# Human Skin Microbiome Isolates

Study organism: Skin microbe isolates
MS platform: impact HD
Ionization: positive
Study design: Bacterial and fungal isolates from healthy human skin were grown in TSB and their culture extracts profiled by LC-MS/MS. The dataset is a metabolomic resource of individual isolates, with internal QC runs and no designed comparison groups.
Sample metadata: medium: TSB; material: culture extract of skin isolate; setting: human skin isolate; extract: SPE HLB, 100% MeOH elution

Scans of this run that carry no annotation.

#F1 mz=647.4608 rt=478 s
strong (>30%): 647.4597
medium (5-30%): 115.0598 147.0916 291.1015 347.1699 348.1712 441.2853 591.3909
weak (<5%): 189.1432 244.1124 352.2846 353.2967 442.2883 608.4238

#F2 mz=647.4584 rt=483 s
strong (>30%): 647.4601
medium (5-30%): 147.0933 347.1649 441.2860 645.5522
weak (<5%): 115.0588 175.0168 176.9956 291.1053 385.2244 403.2349 442.2878 591.3842

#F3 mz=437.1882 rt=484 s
strong (>30%): 437.1892
medium (5-30%): 211.1244 229.1389 267.1046 377.2255 435.2132 435.3033

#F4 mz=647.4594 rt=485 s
strong (>30%): 647.4576
medium (5-30%): 347.1683 441.2848 480.2666 645.5633
weak (<5%): 147.0902 161.1102 205.1062 244.1144 291.0997 348.1742 369.3040 591.3915 592.4002

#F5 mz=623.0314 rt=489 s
strong (>30%): 477.9848 540.0033 558.0162 623.0320
medium (5-30%): 289.9343 290.9152 331.9421 351.9514 393.9638 413.9689 415.9651 455.9828 475.9885 541.0081

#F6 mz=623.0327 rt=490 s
strong (>30%): 477.9849 540.0042 558.0162 623.0309
medium (5-30%): 287.9337 331.9441 351.9519 393.9635 413.9690 415.9657 455.9845 457.9784 475.9931 541.0049

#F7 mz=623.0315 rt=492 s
strong (>30%): 477.9851 540.0035 558.0154 623.0317
medium (5-30%): 289.9308 331.9442 351.9518 393.9651 413.9704 415.9651 455.9836 457.9769 475.9900 541.0057

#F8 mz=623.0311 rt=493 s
strong (>30%): 477.9849 540.0041 558.0141 623.0326
medium (5-30%): 287.9348 289.9291 331.9446 351.9511 393.9639 413.9676 415.9662 455.9834 475.9897 541.0050

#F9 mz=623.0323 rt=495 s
strong (>30%): 477.9861 540.0034 558.0173 623.0332
medium (5-30%): 331.9420 333.9374 351.9514 371.9593 393.9643 413.9716 415.9651 455.9819 475.9884 541.0038

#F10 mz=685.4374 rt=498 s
strong (>30%): 685.4366
weak (<5%): 115.0575

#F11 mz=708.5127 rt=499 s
strong (>30%): 495.2635 551.3276 552.3291 607.3907 608.3929 663.4557
medium (5-30%): 439.1996 496.2675 553.3333 609.3946 664.4551 665.4644
weak (<5%): 440.2152 497.2713

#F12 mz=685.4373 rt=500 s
strong (>30%): 685.4373

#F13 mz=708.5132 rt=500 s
strong (>30%): 495.2637 496.2680 551.3272 552.3292 607.3898 608.3962 663.4528
medium (5-30%): 439.1992 440.2054 497.2672 553.3365 609.4000 664.4579 665.4578

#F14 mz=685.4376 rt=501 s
strong (>30%): 685.4373

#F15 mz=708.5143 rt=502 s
strong (>30%): 495.2631 551.3265 552.3293 607.3914 608.3947 663.4532
medium (5-30%): 439.1984 496.2672 553.3362 609.3951 664.4600 665.4586
weak (<5%): 440.1986 497.2635

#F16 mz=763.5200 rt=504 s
strong (>30%): 101.0398
medium (5-30%): 102.0435 495.2642 551.3333 607.3897 663.4531 664.4611
weak (<5%): 226.9340 552.3406

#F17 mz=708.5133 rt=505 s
strong (>30%): 495.2640 551.3256 552.3323 607.3906 608.3952 663.4545 664.4588
medium (5-30%): 439.1995 496.2683 497.2689 553.3343 609.3965 665.4592
weak (<5%): 440.2028

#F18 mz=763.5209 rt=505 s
strong (>30%): 101.0401
medium (5-30%): 102.0382 102.0963 495.2650 551.3271 607.3937 663.4569 664.4589
weak (<5%): 496.2659 552.3286 608.3890 664.3252 665.3224

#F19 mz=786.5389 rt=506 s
strong (>30%): 124.0596 495.2637 551.3289 607.3907 663.4550
medium (5-30%): 105.0401 122.0691 125.0594 439.2015 496.2654 497.2713 552.3293 608.3925 664.4604

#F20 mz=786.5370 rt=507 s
strong (>30%): 105.0396 124.0590 551.3258 607.3916 663.4564
medium (5-30%): 122.0693 125.0598 439.2010 495.2597 496.2629 552.3323 608.3937 609.3978 664.4531

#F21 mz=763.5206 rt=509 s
strong (>30%): 101.0402
medium (5-30%): 102.0436 102.0980 551.3289 607.3813 663.4644
weak (<5%): 100.0473 163.9872 495.2658 608.3952

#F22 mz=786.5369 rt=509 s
strong (>30%): 124.0594 495.2614 551.3276 607.3896
medium (5-30%): 105.0391 122.0688 125.0580 439.2014 496.2621 552.3271 608.4020 663.4531 664.4555
weak (<5%): 440.2003

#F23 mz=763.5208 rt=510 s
strong (>30%): 101.0403
medium (5-30%): 102.0404 102.0968 495.2671 552.3294 607.3947 663.4573
weak (<5%): 496.2711 551.3329

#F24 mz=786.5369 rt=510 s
strong (>30%): 124.0595 551.3260 607.3914
medium (5-30%): 105.0386 122.0690 125.0611 439.1964 495.2642 496.2659 552.3331 608.3934 663.4509 664.4608
weak (<5%): 124.0115

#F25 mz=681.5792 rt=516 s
strong (>30%): 115.0578 351.2913 352.2812 369.3035 681.5784
medium (5-30%): 116.0408 116.0621 133.0740 226.9316 333.2795 370.2995 495.2626 551.3318 607.3823

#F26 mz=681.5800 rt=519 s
strong (>30%): 115.0583 351.2924 352.2859 369.3022 681.5795
medium (5-30%): 116.0415 158.9399 226.9359 333.2781 353.2837 370.3083 495.2642 551.3279 607.3948

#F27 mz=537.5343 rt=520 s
strong (>30%): 282.2664
medium (5-30%): 90.9442 256.2466 281.2825 283.2694 299.2928
weak (<5%): 158.9415 226.9339 237.0939 254.2357 284.2751 300.2950 311.2841 537.5407

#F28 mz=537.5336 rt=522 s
strong (>30%): 282.2669
medium (5-30%): 158.9409 256.2477 281.2804 283.2684 299.2953 300.2984 311.2854
weak (<5%): 90.9447 107.9389 207.9402 226.9350 284.2851 535.3176

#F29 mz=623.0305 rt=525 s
strong (>30%): 477.9855 540.0032 558.0145 623.0300
medium (5-30%): 289.9272 331.9398 351.9477 393.9637 413.9692 415.9658 455.9776 457.9800 475.9905 541.0118

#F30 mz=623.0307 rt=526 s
strong (>30%): 477.9843 540.0032 623.0314
medium (5-30%): 329.9489 331.9461 351.9503 393.9660 413.9684 415.9643 455.9822 457.9813 475.9885 541.0058 558.0118

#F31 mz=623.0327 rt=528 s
strong (>30%): 477.9856 540.0041 558.0130 623.0331
medium (5-30%): 289.9308 290.9129 331.9451 351.9515 393.9604 413.9681 415.9672 455.9857 475.9923 541.0120

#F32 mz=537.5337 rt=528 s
strong (>30%): 282.2656 283.2679
medium (5-30%): 90.9450 158.9429 226.9319 256.2469 281.2816 284.2776 299.2935 300.3035 311.2832
weak (<5%): 274.2650 381.7881 535.3195

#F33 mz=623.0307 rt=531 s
strong (>30%): 477.9830 540.0065 558.0153 623.0321
medium (5-30%): 158.9413 289.9335 331.9435 351.9507 393.9624 413.9655 415.9692 455.9859 475.9888 541.0063

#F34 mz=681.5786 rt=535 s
strong (>30%): 115.0576 351.2936 352.2753 369.3035 681.5767
medium (5-30%): 90.9442 116.0413 116.0597 141.0393 158.9407 353.2912 359.0182 387.3203 437.1862

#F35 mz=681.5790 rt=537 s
strong (>30%): 115.0580 351.2920 352.2801 369.3033 681.5790
medium (5-30%): 90.9443 111.0862 116.0411 116.0595 226.9358 237.2076 333.2744 591.2712

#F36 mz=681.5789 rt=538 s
strong (>30%): 115.0575 351.2891 352.2771 369.3026 681.5766
medium (5-30%): 133.0706 158.9437 159.0537 226.9342 237.2058 333.2788 334.2851 353.2758 370.3038

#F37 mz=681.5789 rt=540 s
strong (>30%): 115.0578 351.2929 352.2805 369.3020 681.5784
medium (5-30%): 116.0414 158.9401 226.9342 237.2124 333.2777 334.2827 353.2794 370.3074 437.1899

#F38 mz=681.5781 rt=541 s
strong (>30%): 115.0585 351.2902 352.2759 369.3005 681.5779
medium (5-30%): 116.0428 133.0716 134.9770 141.0389 159.0533 237.2044 333.2800 370.3054 679.4243

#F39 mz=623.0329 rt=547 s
strong (>30%): 477.9852 540.0034 623.0312
medium (5-30%): 331.9454 351.9498 353.9458 393.9636 413.9725 415.9691 455.9832 457.9778 475.9892 541.0085 558.0161

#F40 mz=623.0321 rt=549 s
strong (>30%): 477.9863 540.0052 558.0162 623.0330
medium (5-30%): 331.9443 351.9507 353.9452 393.9648 413.9717 415.9679 455.9830 457.9811 475.9888 541.0029

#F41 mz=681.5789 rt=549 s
strong (>30%): 115.0581 351.2904 352.2747 369.3026 681.5765
medium (5-30%): 70.0295 116.0432 116.0593 133.0704 159.0529 333.2790 353.2815 370.3059 387.3141

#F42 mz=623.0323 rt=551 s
strong (>30%): 477.9867 540.0049 623.0317
medium (5-30%): 289.9320 331.9444 351.9498 393.9624 413.9728 415.9645 455.9819 457.9751 475.9891 541.0080 558.0153

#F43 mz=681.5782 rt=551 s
strong (>30%): 115.0581 351.2920 369.3012 681.5777
medium (5-30%): 116.0427 133.0717 159.0563 216.9040 226.9323 333.2824 352.2770 353.2778 370.3047 387.3147

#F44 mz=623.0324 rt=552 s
strong (>30%): 477.9855 540.0032 558.0157 623.0305
medium (5-30%): 289.9292 331.9441 351.9517 393.9626 413.9698 415.9657 455.9832 457.9802 475.9907 541.0073

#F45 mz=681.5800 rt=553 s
strong (>30%): 115.0582 351.2922 352.2807 369.3022 681.5773
medium (5-30%): 116.0411 133.0721 158.9393 159.0538 226.9341 237.2067 333.2797 353.2783 370.3058

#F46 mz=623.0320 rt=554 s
strong (>30%): 540.0030 558.0143 623.0304
medium (5-30%): 287.9360 331.9429 351.9488 393.9621 413.9713 415.9684 455.9803 457.9795 475.9897 477.9856 541.0049

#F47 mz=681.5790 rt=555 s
strong (>30%): 115.0583 351.2910 369.3036 681.5757
medium (5-30%): 70.0294 116.0441 133.0708 158.9413 226.9350 237.2064 333.2808 352.2790 353.2828 370.3042

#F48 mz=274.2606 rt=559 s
strong (>30%): 274.2603
medium (5-30%): 80.9142 88.0430 100.0449 124.0604 148.0608 191.0666 205.0843 230.1267 230.2321 254.2323 256.2515 257.2525 272.2434

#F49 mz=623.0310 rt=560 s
strong (>30%): 477.9858 540.0041 558.0146 623.0316
medium (5-30%): 289.9315 331.9431 351.9505 393.9633 413.9713 415.9655 455.9847 457.9788 475.9901 541.0055

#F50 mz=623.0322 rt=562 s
strong (>30%): 477.9856 540.0040 558.0151 623.0309
medium (5-30%): 289.9319 331.9438 351.9511 393.9638 413.9697 415.9676 455.9823 457.9779 475.9901 541.0068

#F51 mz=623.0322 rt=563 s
strong (>30%): 477.9852 540.0042 558.0150 623.0316
medium (5-30%): 289.9305 331.9431 351.9519 393.9633 413.9710 415.9674 455.9816 457.9778 475.9902 541.0076

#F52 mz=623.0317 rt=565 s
strong (>30%): 477.9862 540.0040 558.0156 623.0309
medium (5-30%): 289.9323 331.9435 351.9513 393.9643 413.9706 415.9656 455.9829 457.9786 475.9900 541.0060

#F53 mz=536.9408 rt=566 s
strong (>30%): 129.0748 263.1256
medium (5-30%): 70.0292 115.0573 120.0518 169.1137 197.1098 209.0724 217.1173 226.1382 240.1172 241.1173 245.1124 264.1284

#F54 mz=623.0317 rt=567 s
strong (>30%): 477.9854 540.0040 558.0148 623.0310
medium (5-30%): 289.9324 331.9436 351.9529 393.9638 413.9715 415.9658 455.9831 457.9794 475.9896 541.0064

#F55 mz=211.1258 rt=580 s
strong (>30%): 70.0297 86.0637 98.0293 114.0624 138.1017 154.0497 211.1261
medium (5-30%): 92.9881 122.9959 130.9742 148.9873 153.0412 164.9605 183.1270

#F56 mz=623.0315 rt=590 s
strong (>30%): 477.9854 540.0041 558.0144 623.0322
medium (5-30%): 289.9305 331.9449 351.9515 393.9632 413.9710 415.9672 455.9825 457.9779 475.9900 541.0062

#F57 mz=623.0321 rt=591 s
strong (>30%): 477.9856 540.0038 558.0161 623.0316
medium (5-30%): 289.9305 331.9440 351.9507 393.9636 413.9710 415.9664 455.9829 457.9789 475.9903 541.0063

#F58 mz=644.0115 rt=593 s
strong (>30%): 644.0101
medium (5-30%): 70.0285 84.0486 102.0225 129.0799 171.0543 197.1107 211.1249 302.9212 622.0275
weak (<5%): 155.0633

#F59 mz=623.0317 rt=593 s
strong (>30%): 477.9857 540.0042 558.0160 623.0316
medium (5-30%): 289.9306 331.9440 351.9519 393.9641 413.9702 415.9661 455.9831 457.9793 475.9901 541.0062

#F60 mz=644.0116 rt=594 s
strong (>30%): 644.0110
medium (5-30%): 70.0285 136.0500 156.0580 183.0574 211.1262 302.9223 622.0292

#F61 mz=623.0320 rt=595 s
strong (>30%): 477.9851 540.0038 558.0157 623.0318
medium (5-30%): 289.9313 331.9432 351.9507 393.9627 413.9710 415.9657 455.9822 457.9808 475.9891 541.0073

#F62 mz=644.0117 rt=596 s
strong (>30%): 644.0115
medium (5-30%): 84.0464 110.0466 169.0754 197.1074 622.0217

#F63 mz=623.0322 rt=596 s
strong (>30%): 477.9861 540.0043 558.0145 623.0315
medium (5-30%): 289.9311 331.9437 351.9507 393.9629 413.9701 415.9671 455.9828 457.9803 475.9897 541.0064

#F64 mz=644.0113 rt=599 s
strong (>30%): 644.0120
medium (5-30%): 169.0791 186.1104 197.9790 211.1240 622.0298

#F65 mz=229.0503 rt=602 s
strong (>30%): 116.9848 122.9961 124.9922 134.9980 136.9944 155.0066 161.0155 209.0411
medium (5-30%): 104.9839 106.9785 143.0041 149.0164 173.0189 181.0763
